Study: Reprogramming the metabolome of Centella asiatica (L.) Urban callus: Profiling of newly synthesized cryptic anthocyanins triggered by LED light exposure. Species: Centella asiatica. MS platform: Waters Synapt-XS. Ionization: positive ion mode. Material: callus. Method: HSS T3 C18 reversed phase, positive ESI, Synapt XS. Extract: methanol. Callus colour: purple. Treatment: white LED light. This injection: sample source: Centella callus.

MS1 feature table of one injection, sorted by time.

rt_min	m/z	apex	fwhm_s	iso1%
3.50	209.147	2.7e3	2	14
3.50	334.189	1.6e3	2	16
3.50	162.072	1.1e3	2	-
3.50	195.094	9.9e2	2	-
3.50	294.180	9.7e2	3	16
3.50	426.199	9.4e2	2	-
3.50	362.117	6.0e2	2	-
3.50	247.150	5.9e2	2	-
3.51	270.180	6.4e2	2	-
3.54	254.184	9.5e3	8	-
3.56	255.186	1.4e3	8	-
3.58	155.095	1.3e3	6	-
4.17	224.148	7.0e2	6	-
4.46	358.144	6.3e2	4	-
4.47	254.183	3.9e3	3	12
4.54	194.135	6.2e2	23	-
4.59	275.134	7.6e2	7	-
4.67	344.128	1.7e3	3	20
4.68	374.141	1.9e3	4	16
4.71	312.155	2.0e3	6	17
4.71	317.112	1.1e3	6	-
4.73	364.193	7.3e2	7	-
4.76	251.173	7.2e2	3	-
4.84	166.101	1.0e5	9	7
4.84	120.090	1.5e3	7	-
4.84	149.072	6.0e2	7	-
4.84	460.222	1.0e3	7	29
4.88	254.183	5.6e4	5	12
4.88	371.272	2.4e3	5	-
4.89	195.130	1.9e3	3	-
5.07	245.117	7.2e2	3	-
5.14	256.198	6.3e2	3	-
5.15	418.171	2.8e3	5	18
5.26	199.125	1.6e3	3	-
5.44	322.155	6.0e2	4	-
5.52	247.188	7.3e2	5	-
5.53	472.189	1.0e3	4	26
5.54	169.112	4.7e3	5	-
5.56	380.182	1.1e3	5	-
5.61	380.223	8.3e2	5	-
5.72	608.219	6.1e2	1	-
5.73	245.116	2.3e3	4	13
5.73	380.224	1.0e3	4	22
5.73	181.112	7.0e2	4	-
5.73	607.280	6.8e2	5	-
5.74	611.232	1.1e4	6	20
5.74	608.225	1.1e3	4	27
5.75	249.082	6.0e3	6	10
5.75	606.277	3.0e3	3	-
5.75	231.070	7.8e3	6	10
5.75	497.158	1.1e3	1	21
5.76	608.725	7.3e2	6	37
5.76	613.236	6.3e2	7	-
5.77	215.122	1.3e3	4	-
5.85	357.245	3.1e3	3	17
5.87	312.156	4.9e4	9	10
5.87	317.112	3.0e4	9	10
5.87	442.176	5.7e3	5	18
5.87	333.089	2.8e3	9	10
5.87	907.331	9.9e2	7	31
5.87	642.159	6.3e2	3	46
5.87	936.286	1.1e3	9	35
5.87	608.225	1.9e3	8	46
5.87	209.110	1.0e3	5	-
5.88	927.293	1.1e3	8	44
5.89	497.158	4.6e4	5	15
5.89	543.207	9.4e3	6	19
5.89	277.116	7.7e3	6	-
5.89	525.191	6.5e3	5	18
5.89	425.109	1.0e3	5	19
5.89	321.088	9.5e2	5	19
5.89	461.134	1.5e4	6	-
5.89	249.083	1.1e4	7	8
5.89	213.058	4.2e3	6	-
5.89	339.100	4.1e3	5	17
5.89	290.113	2.6e3	7	14
5.89	479.145	6.1e4	5	14
5.89	231.071	2.7e4	7	10
5.89	273.085	2.5e3	5	11
5.89	340.189	9.9e2	7	21
5.89	315.099	7.4e2	3	-
5.89	435.153	5.9e2	5	-
5.90	357.113	7.5e3	5	14
5.90	443.122	5.4e3	6	18
5.90	560.231	1.3e3	5	-
5.90	538.188	7.2e2	6	33
5.90	259.104	6.3e2	7	-
5.90	159.043	6.2e2	6	-
5.90	127.049	6.1e2	6	-
5.90	268.154	8.1e2	5	-
5.90	375.125	5.9e2	6	-
5.91	227.124	4.4e4	5	10
5.91	462.137	2.8e3	5	22
5.91	453.238	3.4e3	5	23
5.91	521.244	8.2e3	5	24
5.92	543.207	9.4e3	6	-
5.92	589.250	2.2e3	5	-
5.92	545.207	5.8e2	3	-
5.92	278.121	7.9e2	7	-
5.93	936.269	6.7e2	2	50
